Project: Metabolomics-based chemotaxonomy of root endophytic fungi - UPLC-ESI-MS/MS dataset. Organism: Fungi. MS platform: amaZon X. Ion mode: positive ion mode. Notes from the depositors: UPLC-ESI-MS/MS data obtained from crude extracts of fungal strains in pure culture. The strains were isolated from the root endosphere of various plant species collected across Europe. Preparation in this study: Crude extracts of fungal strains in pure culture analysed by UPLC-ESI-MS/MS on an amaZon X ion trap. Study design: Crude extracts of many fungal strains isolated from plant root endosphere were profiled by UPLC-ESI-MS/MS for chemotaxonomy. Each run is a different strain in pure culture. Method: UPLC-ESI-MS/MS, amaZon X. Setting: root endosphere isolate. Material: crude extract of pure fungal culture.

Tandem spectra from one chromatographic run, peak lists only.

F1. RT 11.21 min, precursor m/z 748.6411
≤ 8 %: m/z 732.3161 412.9153 383.9701
8–33 %: m/z 411.9048 337.0940
> 33 %: m/z 731.3149 730.3794

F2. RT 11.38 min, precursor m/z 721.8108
8–33 %: m/z 702.4691 672.1465 640.2755 604.0219 588.5274 561.9909 525.3337 469.1467 452.1779 446.1146 437.8027 430.9905 425.0549 406.9590 397.9590 340.1154
> 33 %: m/z 704.5300 703.4072 702.1523 688.4050 685.3031 640.0778 639.0844 585.8396 525.0848 501.0508 465.9987 415.0529

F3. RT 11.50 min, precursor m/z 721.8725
8–33 %: m/z 704.7147 704.4651 704.1147 659.2093 643.2089 640.6169 637.4265 622.5839 588.1466 525.3024 517.3035 465.9637 337.1781 321.0219
> 33 %: m/z 702.1550 692.9603 679.3036 678.4595 663.4907 657.7728 623.2718 557.6187 536.0263 440.9716 439.1469 437.2097 412.8032 295.0220

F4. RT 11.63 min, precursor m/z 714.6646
≤ 8 %: m/z 696.9966 695.3275 623.3683
8–33 %: m/z 641.3786
> 33 %: m/z 697.3492 696.3722 640.3321

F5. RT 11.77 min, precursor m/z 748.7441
≤ 8 %: m/z 701.3838 700.3254 591.3900 486.0124 441.8022 353.1469 338.0543
8–33 %: m/z 732.3226 731.3611 709.3631 511.0569 510.0841 412.9501
> 33 %: m/z 730.3304 411.9569 337.1135

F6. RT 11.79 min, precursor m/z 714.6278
≤ 8 %: m/z 698.4460 696.6058 678.7723 667.3668 664.4594 625.2719 615.3967 575.3035 574.1505 573.9602 573.1471 534.2947 440.1155 411.3359 405.1493 401.9641 401.7714 387.0845 325.9280
8–33 %: m/z 697.7281 695.5679 639.8336 291.7094
> 33 %: m/z 697.3971 697.0425 696.3643 641.2737 640.3232

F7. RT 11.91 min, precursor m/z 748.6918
≤ 8 %: m/z 732.4022 486.0351
8–33 %: m/z 731.3920 709.3189 338.0713
> 33 %: m/z 730.3103 411.9101 337.0979

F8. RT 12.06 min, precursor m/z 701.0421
≤ 8 %: m/z 665.5588 646.5231
8–33 %: m/z 684.6008 664.5428
> 33 %: m/z 683.6453 682.6116

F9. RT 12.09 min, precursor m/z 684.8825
≤ 8 %: m/z 649.5096 648.6513 648.3452 604.0741 426.0845
8–33 %: m/z 668.6038
> 33 %: m/z 667.5850 666.5523

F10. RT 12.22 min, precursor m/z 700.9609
≤ 8 %: m/z 684.5364 646.6142
8–33 %: m/z 665.5331 664.5358
> 33 %: m/z 683.5781 682.5868

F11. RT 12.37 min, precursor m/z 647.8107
≤ 8 %: m/z 620.5220 607.4280 593.4935 566.4012 415.0533 402.1222 385.7622 346.7829 290.8930 276.8969 234.8250
8–33 %: m/z 630.4305 630.2111 592.2697 591.4669 583.1155 537.2423 535.2098 442.0988 393.0032 384.9813 347.0437 345.8969
> 33 %: m/z 591.2712 441.0949

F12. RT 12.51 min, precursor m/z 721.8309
≤ 8 %: m/z 686.5856 642.4586 509.3030 397.2880
8–33 %: m/z 705.5223 704.7433 704.6072 703.2939 702.4590 682.4601 647.2726 640.8354 640.1111 639.8341 639.1588 636.8666 582.2117 576.9610 522.4005 398.0532 397.0294 341.2092 338.9973 329.9900
> 33 %: m/z 688.2719 641.1490 638.8949 638.0891

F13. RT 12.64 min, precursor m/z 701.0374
≤ 8 %: m/z 666.6075
8–33 %: m/z 684.5923 664.5184
> 33 %: m/z 683.6433 682.6111

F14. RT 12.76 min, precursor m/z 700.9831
≤ 8 %: m/z 665.6295
8–33 %: m/z 684.6084 664.5679
> 33 %: m/z 683.6036 682.6144

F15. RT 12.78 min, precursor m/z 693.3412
8–33 %: m/z 677.5081 676.3365 657.6161 656.4597 648.3522 647.3038 645.5844 611.1893 580.2539 568.3337 568.0983 566.4545 554.3505 543.2720 537.2415 535.2050 533.3885 496.2756 408.9929 393.1792 392.1000 375.9921 364.1471 252.0217
> 33 %: m/z 674.5818 567.4390 553.3293 552.3992

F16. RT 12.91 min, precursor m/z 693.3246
8–33 %: m/z 676.3986 663.4902 337.0537 297.2403
> 33 %: m/z 677.0232 675.3929 674.5914 674.3397 674.1873 673.1469 659.3029 645.6907 645.4255 606.1786 580.1165 552.2720 551.3052 537.2653 529.1781 501.2100 501.0739 463.3344 422.1466 409.0895 408.0842 350.9597 276.9905 210.1780

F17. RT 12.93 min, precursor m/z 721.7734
8–33 %: m/z 704.2719 703.4589 702.5736 691.3972 689.2241 675.5859 671.4615 663.3032 652.3679 640.9984 638.9539 637.3044 606.1631 577.5648 519.2091 513.0256 494.9599 483.2718 481.2428 464.1955 455.8030 447.9906 437.1520 406.1148 399.0833 397.9089
> 33 %: m/z 397.0059 378.9364

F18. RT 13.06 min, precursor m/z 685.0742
≤ 8 %: m/z 649.4209 648.5433 639.6082 638.5107 375.1472 282.0228
8–33 %: m/z 668.5728
> 33 %: m/z 667.6132 666.6283

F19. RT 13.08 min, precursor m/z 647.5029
≤ 8 %: m/z 592.2786 576.3965 563.9285 393.0842 387.0530 329.9281
8–33 %: m/z 628.2097 567.1201 566.0534 564.1815 506.3437 476.1157 458.7413 442.1005 403.0534 385.9281 366.9594 347.8345 291.0806 235.8968 234.9594
> 33 %: m/z 591.3668 565.0836 441.1879 440.9683 385.0169 347.0061 329.0561

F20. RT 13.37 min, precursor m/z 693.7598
8–33 %: m/z 675.4901 610.9605 605.5214 489.9596 414.1472 410.1670 409.8652 409.0529 392.9281 353.1467 317.0530 248.8641
> 33 %: m/z 661.3346 612.1663 607.4066 587.3668 538.4590 537.1899 520.1780 506.3658 505.1893 441.8396 436.9268 436.0530 383.1465 354.1084 325.3654 289.9595

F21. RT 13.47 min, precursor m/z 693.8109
≤ 8 %: m/z 316.8607 309.1725 262.9865
8–33 %: m/z 677.3972 652.7390 614.4587 610.4552 593.2405 589.5216 439.1782 420.9584 409.1427 349.9583 346.1454 255.2398
> 33 %: m/z 535.0850 519.2720 502.0699 384.2094 351.1157 325.0529 321.1783 311.1154 248.9593

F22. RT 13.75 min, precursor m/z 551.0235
≤ 8 %: m/z 532.3972 270.2711
8–33 %: m/z 345.1475 299.2021
> 33 %: m/z 298.1736

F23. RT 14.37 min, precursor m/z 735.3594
≤ 8 %: m/z 675.3083 654.9335 654.6835 652.5147 627.1467 521.2957 520.8071 519.6071 518.7745 502.2726 382.9906
8–33 %: m/z 655.2362 534.1658 532.9393 519.2790 517.1873 503.1972 386.0529 385.2137 385.0135
> 33 %: m/z 654.2853 653.2686 520.1848 519.0928 502.1000 501.1339

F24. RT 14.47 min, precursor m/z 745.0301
8–33 %: m/z 665.3450 607.3047
> 33 %: m/z 664.3257 663.3860

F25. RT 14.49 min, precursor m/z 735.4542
≤ 8 %: m/z 534.4277 395.0208
8–33 %: m/z 654.2571 539.4279 453.0538 358.8658 315.0842 310.7750 226.9592
> 33 %: m/z 733.4894 383.9909

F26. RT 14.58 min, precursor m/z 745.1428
8–33 %: m/z 665.3466 608.2460 607.3043
> 33 %: m/z 664.3536 663.3717

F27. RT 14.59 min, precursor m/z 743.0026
≤ 8 %: m/z 675.3360
8–33 %: m/z 608.2836 607.2668
> 33 %: m/z 664.3267 663.3823

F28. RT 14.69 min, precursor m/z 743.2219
≤ 8 %: m/z 675.4578 665.3896 659.3009 607.3601
8–33 %: m/z 608.2707
> 33 %: m/z 664.3688 663.3731

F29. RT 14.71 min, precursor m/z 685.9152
≤ 8 %: m/z 618.3954 607.4547 277.9219
8–33 %: m/z 684.3027 654.8773 603.2255 551.0497 515.1470 429.3958 404.9901 333.0794 319.0179 255.1460 220.9854
> 33 %: m/z 640.2725 617.4592 612.4014 602.6763 571.3969 547.2404 531.1469 516.3655 484.9909 359.0844 315.0221 312.9596

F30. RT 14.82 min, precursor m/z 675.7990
8–33 %: m/z 595.2401 541.2507 516.2709 503.3125 419.2120 235.8338
> 33 %: m/z 644.6156 633.2402 593.3342 592.5907 517.1574 503.0848 489.1469 418.7716 346.8970 304.9910 285.0217 242.9281

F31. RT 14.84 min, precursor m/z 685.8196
≤ 8 %: m/z 559.3286 393.2373
8–33 %: m/z 666.7726 665.6422 640.3649 596.1785 551.3663 531.1149 515.1155 430.9592 428.0843 339.1464 318.1777
> 33 %: m/z 684.1465 667.5770 624.6168 618.3968 616.5788 616.3372 587.3413 473.0216 332.1785

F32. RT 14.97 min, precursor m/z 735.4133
≤ 8 %: m/z 689.3973 671.2416
8–33 %: m/z 700.4280 668.3654 665.6138 663.4592 656.3658 635.5528 531.2719 503.2031 467.0842 451.1779 451.0279 447.0524 427.8028 409.0219 311.0217 269.7406
> 33 %: m/z 733.4265 655.3741 654.3530 653.2752 652.3793 615.3037 421.1783

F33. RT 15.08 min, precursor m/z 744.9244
≤ 8 %: m/z 727.2723 725.5229 664.6892 663.3671 609.1818 406.9891 396.8952 343.9291 328.9702
8–33 %: m/z 701.2769 690.9589 685.2408 666.2897 663.5853 608.1743 463.1510 447.0131 420.9279 355.0841 250.8655
> 33 %: m/z 667.5350 664.2791 661.2206

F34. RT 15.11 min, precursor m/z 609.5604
≤ 8 %: m/z 292.9435
8–33 %: m/z 330.0488 311.0254
> 33 %: m/z 329.0116

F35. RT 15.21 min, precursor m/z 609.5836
≤ 8 %: m/z 469.4358 449.3053 353.8658 292.9906 233.9888
8–33 %: m/z 565.0842 469.2373 388.9281 330.1646 326.8967 311.0534 294.1154 272.2091 267.0528 226.9794 215.0219 209.9591
> 33 %: m/z 329.0481

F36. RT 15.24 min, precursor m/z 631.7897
≤ 8 %: m/z 487.3018 394.2054 292.9262 285.0529
8–33 %: m/z 613.6430 613.4462 493.1413 491.4722 437.2092 338.9592 303.1155 296.1155 231.1144
> 33 %: m/z 612.4908 494.2093 492.1577 491.1095

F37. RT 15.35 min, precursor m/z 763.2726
≤ 8 %: m/z 683.3397 683.1160 680.5861 663.5073 561.1944 549.2997 546.7836
8–33 %: m/z 548.2106 531.1921 414.0987 413.1442
> 33 %: m/z 682.3803 681.3420 547.2558 530.2402 529.2712

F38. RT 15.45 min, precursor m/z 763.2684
≤ 8 %: m/z 761.3350 744.4270 677.5536 548.3829 415.2089
8–33 %: m/z 745.4592 721.5529 717.3658 715.3384 693.5532 684.0894 681.7720 665.3680 549.3000 547.3713 531.2327 387.1158
> 33 %: m/z 683.3004 682.3414 681.2357 548.1682 530.1804 529.3065 413.0957

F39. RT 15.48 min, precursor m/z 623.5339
≤ 8 %: m/z 311.0127 294.0494 293.0741 283.0562 260.9844 237.0186
8–33 %: m/z 344.0151 325.0829
> 33 %: m/z 343.0128

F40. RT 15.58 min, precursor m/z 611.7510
≤ 8 %: m/z 595.3604 481.2087 472.2132 469.0677 373.1573 367.0460 315.0650 312.0680 311.0842 296.1254 277.0588 251.0302 243.0101 202.9764 175.0113
8–33 %: m/z 594.4554 575.3344 483.2698 471.1741 332.0157 331.0803 312.9997 295.0230 221.0603 198.9590 197.0000
> 33 %: m/z 593.3907 349.0184

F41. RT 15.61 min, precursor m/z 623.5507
≤ 8 %: m/z 605.3351 477.2104 391.0514 294.0199 235.1781 186.0513
8–33 %: m/z 606.3347 483.2088 435.1467 344.0107 324.9874 312.9296 287.0275 243.9636 209.9904 208.9282 198.8031 187.0341
> 33 %: m/z 481.7094 343.0407 292.8969

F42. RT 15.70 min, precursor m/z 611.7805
≤ 8 %: m/z 375.9898 330.9893 295.0831 223.8960
8–33 %: m/z 594.1213 593.4786 575.3198 530.2894 471.2118 469.0851 387.0221 351.1152 350.0678 349.0246 296.0532 293.9905 277.1158 267.1157 255.0844 251.9279 233.0851 212.9588
> 33 %: m/z 594.3931 593.3285 251.0218 198.9107 182.0221 174.9593

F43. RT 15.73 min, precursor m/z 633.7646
≤ 8 %: m/z 562.1780 470.2094
8–33 %: m/z 494.1598 461.1154 332.0835 314.9597 254.9601
> 33 %: m/z 493.2019

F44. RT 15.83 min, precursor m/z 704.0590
≤ 8 %: m/z 517.0729
8–33 %: m/z 642.4595 636.9981 489.2103 419.8033
> 33 %: m/z 687.3660 685.4905 570.2198 569.3143 564.4595 561.3340 525.1766 478.3030 425.0228 419.0090

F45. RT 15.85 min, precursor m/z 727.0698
≤ 8 %: m/z 680.6191 680.3463 662.9403 639.3975 561.1525 547.0248 413.0275 359.0532 329.0223
8–33 %: m/z 725.5036 682.2980 681.0219 663.4206 545.2996 543.1816
> 33 %: m/z 681.3686

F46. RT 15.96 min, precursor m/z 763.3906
≤ 8 %: m/z 719.3348 693.5761 684.4471 681.8948 681.6505 681.4935 681.2681 680.9001 563.2142
8–33 %: m/z 683.3917 683.1132 545.5842
> 33 %: m/z 682.3528

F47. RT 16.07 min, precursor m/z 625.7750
≤ 8 %: m/z 548.3086 302.9904 274.9276
8–33 %: m/z 595.3835 594.4080 576.3143 557.3544 483.2123 473.1469 471.2635 469.1490 404.1163 385.1611 364.0535 345.0438 313.0106 309.0696 252.9541 209.0191 206.9329 186.0768 184.9781 183.1686
> 33 %: m/z 607.3730 593.4379 575.3616 363.0696 295.0950

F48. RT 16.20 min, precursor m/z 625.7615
8–33 %: m/z 608.3932 607.1655 594.6171 553.3348 533.4265 484.3630 483.2522 470.9924 458.1155 445.1151 443.1478 347.1467 344.9608 324.9598 317.3342 314.1467 311.0214 295.9282 240.0530 239.0843 233.0346 204.9909 202.9279
> 33 %: m/z 608.0785 607.4443 485.2093 312.9674 251.9284

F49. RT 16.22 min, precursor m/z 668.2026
≤ 8 %: m/z 587.4810 586.9126 584.2675 330.0139
8–33 %: m/z 588.3281 586.2412 585.9982 328.9940
> 33 %: m/z 587.2597 585.2247 584.7723

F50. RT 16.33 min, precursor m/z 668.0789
≤ 8 %: m/z 666.3327 586.7828 585.8159
8–33 %: m/z 639.5529 589.2764 587.8141 586.3907 584.2322 537.4913 438.9908 410.3348 331.1469 330.1166 328.9971 303.9908
> 33 %: m/z 587.2761 586.2474 585.3364 585.0101 584.8409

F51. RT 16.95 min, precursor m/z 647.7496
≤ 8 %: m/z 603.0233 592.6647 567.1544 491.2404 328.9422 239.8034 234.9100
8–33 %: m/z 566.1624 536.2717 535.1747 479.0027 450.1494 440.8021 386.0938 347.0558 330.0219 310.9023 305.3343 273.0342 235.9593 216.8654 188.8968
> 33 %: m/z 592.4370 591.3179 442.0463 441.0476 384.9989
